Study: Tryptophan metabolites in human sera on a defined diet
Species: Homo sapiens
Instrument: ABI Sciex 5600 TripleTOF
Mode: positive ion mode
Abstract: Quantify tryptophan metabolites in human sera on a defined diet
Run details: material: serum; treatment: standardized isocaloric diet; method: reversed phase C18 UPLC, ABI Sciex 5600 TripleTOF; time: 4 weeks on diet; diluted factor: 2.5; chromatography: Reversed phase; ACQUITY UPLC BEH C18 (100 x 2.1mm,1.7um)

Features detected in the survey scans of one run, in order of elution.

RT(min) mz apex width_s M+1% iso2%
17.79 301.176 2.0e2 14 - -
17.79 421.381 1.7e2 12 - -
17.79 363.119 1.2e2 18 - -
17.79 277.174 7.3e1 18 - -
17.86 369.397 9.5e2 21 31 -
17.86 366.276 7.2e2 14 - -
17.86 301.289 3.7e2 16 - -
17.86 379.365 3.2e2 16 - -
17.86 350.296 2.6e2 21 - -
17.86 469.383 2.4e2 28 - -
17.86 395.215 1.7e2 18 - -
17.86 467.430 1.6e2 16 - -
17.86 434.386 1.5e2 23 - -
17.90 270.310 9.4e2 9 21 -
17.90 366.273 6.1e2 16 - -
17.90 198.207 3.7e2 14 - -
17.90 212.224 3.3e2 14 - -
17.90 226.242 3.1e2 16 - -
17.90 451.432 2.6e2 23 - -
17.90 156.154 2.3e2 11 - -
17.90 490.423 2.3e2 23 - -
17.90 170.172 2.0e2 16 - -
17.90 142.136 1.8e2 11 - -
17.90 368.347 1.3e2 23 - -
17.94 427.298 7.8e2 18 24 -
17.98 239.115 4.5e2 11 - -
18.02 221.177 1.1e3 9 - -
18.02 235.195 8.2e2 16 - -
18.02 261.173 7.1e2 25 - -
18.02 327.267 5.1e2 11 - -
18.02 207.161 3.7e2 9 - -
18.02 223.194 2.5e2 25 - -
18.02 177.182 2.4e2 21 - -
18.02 150.143 2.3e2 23 - -
18.02 217.181 1.7e2 11 - -
18.02 384.374 1.4e2 25 - -
18.02 153.106 1.4e2 21 - -
18.06 457.407 8.7e2 23 31 -
18.06 413.373 5.0e2 14 - -
18.06 489.417 4.0e2 14 - -
18.06 469.447 3.7e2 14 - -
18.06 496.482 2.8e2 23 - -
18.06 395.378 2.6e2 25 - -
18.06 487.419 2.5e2 34 - -
18.06 359.339 2.5e2 32 - -
18.06 475.400 2.1e2 28 - -
18.06 386.360 2.1e2 14 - -
18.06 399.352 1.8e2 18 - -
18.06 493.445 1.8e2 16 - -
18.06 420.371 1.5e2 18 - -
18.06 407.366 1.4e2 32 - -
18.06 339.385 1.4e2 51 - -
18.06 265.172 8.8e1 21 - -
18.09 491.431 1.2e3 14 - -
18.09 436.395 6.5e2 30 42 -
18.09 236.192 6.3e2 21 - -
18.09 279.264 4.4e2 16 20 -
18.09 385.356 4.0e2 23 - -
18.09 343.327 3.4e2 34 - -
18.09 369.342 2.8e2 16 - -
18.09 443.385 2.8e2 30 - -
18.09 421.383 2.3e2 16 - -
18.09 445.384 2.3e2 18 - -
18.09 447.400 2.1e2 25 - -
18.09 349.331 2.0e2 16 - -
18.09 393.256 2.0e2 21 - -
18.09 277.247 1.7e2 21 - -
18.09 325.310 1.6e2 21 - -
18.09 479.453 1.6e2 14 - -
18.09 477.421 1.2e2 37 - -
18.09 258.127 1.1e2 34 - -
18.09 278.245 1.1e2 32 - -
18.09 169.104 8.9e1 23 - -
18.13 230.201 5.3e2 9 - -
18.17 214.203 1.1e3 11 - -
18.17 212.188 3.5e2 16 - -
18.17 252.187 3.1e2 16 - -
18.17 349.226 2.9e2 48 - -
18.17 171.118 2.0e2 14 - -
18.17 417.423 1.8e2 11 - -
18.17 262.181 1.1e2 32 - -
18.17 103.964 1.1e2 23 - -
18.17 293.211 1.1e2 37 - -
18.17 70.996 9.7e1 23 - -
18.17 404.368 8.7e1 25 - -
18.17 253.135 8.5e1 18 - -
18.21 108.090 7.3e2 16 - -
18.21 217.128 6.6e2 21 - -
18.21 98.969 4.9e2 18 - -
18.21 55.045 4.5e2 28 - -
18.21 167.087 2.7e2 32 - -
18.21 315.214 2.4e2 44 - -
18.21 283.207 2.2e2 41 - -
18.21 291.303 1.9e2 18 - -
18.21 100.965 1.8e2 14 - -
18.21 220.205 1.8e2 97 - -
18.21 229.167 1.7e2 48 - -
18.21 158.978 1.7e2 14 - -
18.21 257.277 1.6e2 21 - -
18.21 327.242 1.6e2 34 - -
18.21 90.514 1.6e2 30 - -
18.21 115.974 1.5e2 14 - -
18.21 371.148 1.5e2 46 - -
18.21 99.977 1.5e2 51 - -
18.21 273.199 1.3e2 74 - -
18.21 268.135 1.3e2 62 - -
18.21 164.160 1.3e2 14 - -
18.21 96.969 1.3e2 21 - -
18.21 257.164 1.3e2 14 - -
18.21 337.204 1.2e2 44 - -
18.21 242.310 1.1e2 11 - -
18.21 179.125 1.1e2 16 - -
18.21 196.126 1.1e2 21 - -
18.21 226.976 1.1e2 14 - -
18.21 182.981 1.0e2 25 - -
18.21 243.154 1.0e2 23 - -
18.21 138.991 9.6e1 11 - -
18.21 117.970 5.8e1 9 - -
18.25 52.021 5.1e2 23 - -
18.25 367.382 3.3e2 9 - -
18.25 54.036 1.8e2 16 - -
18.25 413.234 1.4e2 28 - -
18.25 150.041 9.8e1 28 - -
18.25 51.013 9.3e1 18 - -
18.25 129.065 9.2e1 11 - -
18.25 84.050 8.8e1 18 - -
18.25 61.011 7.6e1 23 - -
18.25 163.093 6.4e1 14 - -
18.36 299.294 2.2e2 25 - -
18.36 288.275 1.9e2 14 - -
18.36 341.285 1.3e2 16 - -
18.36 185.134 1.2e2 18 - -
18.36 392.204 1.1e2 18 - -
18.36 269.207 1.1e2 16 - -
18.36 293.207 1.0e2 32 - -
18.36 245.109 9.9e1 23 - -
18.40 431.403 1.9e2 32 - -
18.40 292.300 1.3e2 34 - -
18.40 309.168 1.2e2 80 - -
18.40 285.164 1.1e2 41 - -
18.40 227.225 1.0e2 44 - -
18.40 253.245 9.5e1 34 - -
18.44 322.303 1.1e3 14 44 -
18.44 385.393 1.1e3 9 31 -
18.44 221.250 8.7e2 11 - -
18.44 357.191 8.4e2 32 25 19
18.44 377.388 5.6e2 14 27 -
18.44 352.212 3.9e2 11 - -
18.44 489.419 3.2e2 41 - -
18.44 123.128 3.0e2 11 - -
18.44 341.200 2.8e2 18 - -
18.44 255.226 2.7e2 57 42 -
18.44 416.368 2.5e2 9 - -
18.44 197.210 2.4e2 9 - -
18.44 301.179 2.3e2 51 - -
18.44 490.423 2.3e2 16 - -
18.44 383.216 1.8e2 21 - -
18.44 323.185 1.8e2 32 - -
18.44 471.403 1.7e2 34 - -
18.44 277.249 1.6e2 16 - -
18.44 297.166 1.5e2 16 - -
18.44 119.097 1.4e2 21 - -
18.44 293.172 1.4e2 62 - -
18.44 242.311 1.3e2 32 - -
18.44 327.180 1.3e2 14 - -
18.44 425.267 1.3e2 14 - -
18.44 178.179 1.3e2 44 - -
18.44 325.200 1.2e2 30 - -
18.44 111.090 1.2e2 30 - -
18.44 369.234 1.2e2 53 - -
18.44 193.105 1.1e2 32 - -
18.44 269.277 9.6e1 46 - -
18.44 105.079 8.3e1 25 - -
18.48 207.197 1.2e3 11 18 -
18.48 183.157 1.2e3 11 16 -
18.48 319.232 1.2e3 11 23 -
18.48 179.162 1.2e3 11 16 -
18.48 111.126 1.1e3 11 - -
18.48 199.191 1.1e3 14 16 -
18.48 441.352 1.1e3 16 31 -
18.48 335.166 1.1e3 25 23 -
18.48 393.248 1.1e3 11 - -
18.48 139.161 1.1e3 11 12 -
18.48 171.155 1.0e3 9 - -
18.48 97.109 9.6e2 11 - -
18.48 153.179 8.8e2 11 - -
18.48 415.324 8.0e2 16 - -
18.48 169.140 7.9e2 11 - -
18.48 157.138 7.0e2 11 - -
18.48 165.144 6.4e2 11 - -
18.48 189.184 6.0e2 11 - -
18.48 221.215 5.6e2 11 - -
18.48 175.166 5.4e2 16 - -
18.48 167.160 5.2e2 11 - -
18.48 181.177 5.2e2 11 - -
18.48 143.120 5.0e2 11 - -
18.48 239.227 4.9e2 11 - -
18.48 163.165 4.8e2 11 - -
18.48 161.149 4.7e2 11 - -
18.48 165.180 4.7e2 11 - -
